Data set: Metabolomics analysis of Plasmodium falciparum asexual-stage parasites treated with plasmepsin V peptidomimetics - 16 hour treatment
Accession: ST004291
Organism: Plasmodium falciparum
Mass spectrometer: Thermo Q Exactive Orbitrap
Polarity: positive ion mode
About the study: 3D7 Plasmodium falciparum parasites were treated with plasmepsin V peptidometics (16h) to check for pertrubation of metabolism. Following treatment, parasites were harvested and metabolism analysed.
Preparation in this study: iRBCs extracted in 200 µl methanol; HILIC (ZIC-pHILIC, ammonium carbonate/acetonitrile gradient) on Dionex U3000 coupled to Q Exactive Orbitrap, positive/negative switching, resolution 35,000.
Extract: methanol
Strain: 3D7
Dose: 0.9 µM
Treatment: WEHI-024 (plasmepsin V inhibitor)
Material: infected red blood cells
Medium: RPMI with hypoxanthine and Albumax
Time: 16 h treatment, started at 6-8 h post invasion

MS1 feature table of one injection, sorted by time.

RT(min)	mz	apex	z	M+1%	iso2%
19.80	218.984	6.4e4	-	-	-
19.82	340.326	8.3e4	-	-	-
19.82	212.128	4.4e4	-	-	-
19.82	453.219	4.3e4	-	-	-
19.82	475.324	3.3e4	-	-	-
19.83	331.755	1.2e5	-	-	-
19.85	682.517	3.6e4	-	-	-
19.87	497.337	3.6e4	-	-	-
19.87	88.076	3.6e4	-	-	-
19.87	120.966	3.5e4	-	-	-
19.88	598.068	3.9e4	-	-	-
19.88	130.050	3.9e4	-	-	-
19.88	299.712	3.7e4	-	-	-
19.88	412.795	3.3e4	-	-	-
19.92	234.077	1.0e5	-	-	-
19.92	340.178	7.1e4	2	42	-
19.93	285.742	5.1e4	-	-	-
19.93	227.215	4.7e4	-	-	-
19.93	227.130	3.7e4	-	-	-
19.93	211.108	3.3e4	-	-	-
19.97	413.790	8.1e4	-	-	-
19.97	142.948	6.3e4	-	-	-
19.97	340.338	5.6e4	2	46	-
19.97	106.086	4.0e4	-	-	-
19.97	212.079	3.4e4	-	-	-
19.98	343.306	1.1e5	1	23	-
20.00	340.804	3.9e4	-	-	-
20.05	387.248	3.4e4	-	-	-
20.07	452.359	5.9e4	-	-	-
20.07	340.717	4.7e4	-	-	-
20.08	453.395	4.0e4	-	-	-
20.12	340.191	5.9e4	2	46	-
20.12	312.217	3.9e4	-	-	-
20.14	599.400	5.4e4	-	-	-
20.17	453.222	6.4e4	-	-	-
20.17	227.132	5.8e4	-	-	-
20.17	302.565	5.6e4	-	-	-
20.17	212.057	5.3e4	-	-	-
20.17	308.568	3.7e4	-	-	-
20.18	183.065	5.7e4	-	-	-
20.20	205.154	1.0e5	-	-	-
20.22	498.402	5.0e4	-	-	-
20.24	169.086	3.7e4	-	-	-
20.25	212.074	3.6e4	-	-	-
20.27	373.233	8.3e4	-	-	-
20.29	340.190	6.9e4	-	-	-
20.32	362.985	6.4e4	-	-	-
20.34	340.293	5.1e4	-	-	-
20.35	198.905	4.4e4	-	-	-
20.40	214.647	6.1e4	-	-	-
20.40	227.152	4.0e4	-	-	-
20.42	212.074	3.3e4	-	-	-
20.49	322.992	4.3e4	-	-	-
20.52	185.128	2.7e5	2	24	-
20.57	177.957	5.3e4	-	-	-
20.59	285.241	1.4e5	-	-	-
20.59	462.349	4.7e4	-	-	-
20.62	341.002	7.3e4	-	-	-
20.64	340.203	6.5e4	-	-	-
20.64	453.257	3.4e4	-	-	-
20.66	340.225	1.0e5	-	-	-
20.66	227.199	4.0e4	-	-	-
20.67	97.991	1.5e5	-	-	-
20.67	322.076	7.0e4	-	-	-
20.67	137.984	4.3e4	-	-	-
20.69	195.968	3.6e4	-	-	-
20.74	227.152	4.0e4	-	-	-
20.74	212.074	3.3e4	-	-	-
20.76	340.315	4.3e4	-	-	-
20.82	162.929	6.6e4	-	-	-
20.84	265.982	4.1e4	-	-	-
20.86	96.957	4.3e4	-	-	-
20.88	146.165	4.8e4	-	-	-
20.88	285.742	4.4e4	-	-	-
20.91	217.950	3.6e4	-	-	-
20.93	340.327	5.2e4	2	39	-
20.93	309.165	3.9e4	-	-	-
20.94	340.178	4.7e4	2	24	-
20.96	195.065	3.3e4	-	-	-
21.01	340.337	8.4e4	2	46	-
21.01	227.218	4.3e4	-	-	-
21.01	453.464	4.1e4	-	-	-
21.01	212.133	4.0e4	-	-	-
21.01	453.239	3.5e4	-	-	-
21.03	88.076	3.4e4	-	-	-
21.04	265.111	2.5e5	1	14	7
21.04	123.040	4.8e4	-	-	-
21.13	175.144	7.6e4	-	-	-
21.16	202.921	3.3e4	-	-	-
21.23	340.189	7.0e4	2	44	-
21.23	227.138	3.3e4	-	-	-
21.25	298.187	1.0e5	-	-	-
21.26	203.150	6.0e4	-	-	-
21.28	340.326	4.2e4	-	-	-
21.44	139.018	1.1e5	-	-	-
21.54	229.154	5.0e4	-	-	-
21.56	97.991	1.5e5	-	-	-
21.56	340.337	6.4e4	2	43	-
21.56	340.193	4.8e4	-	-	-
21.56	227.218	3.8e4	-	-	-
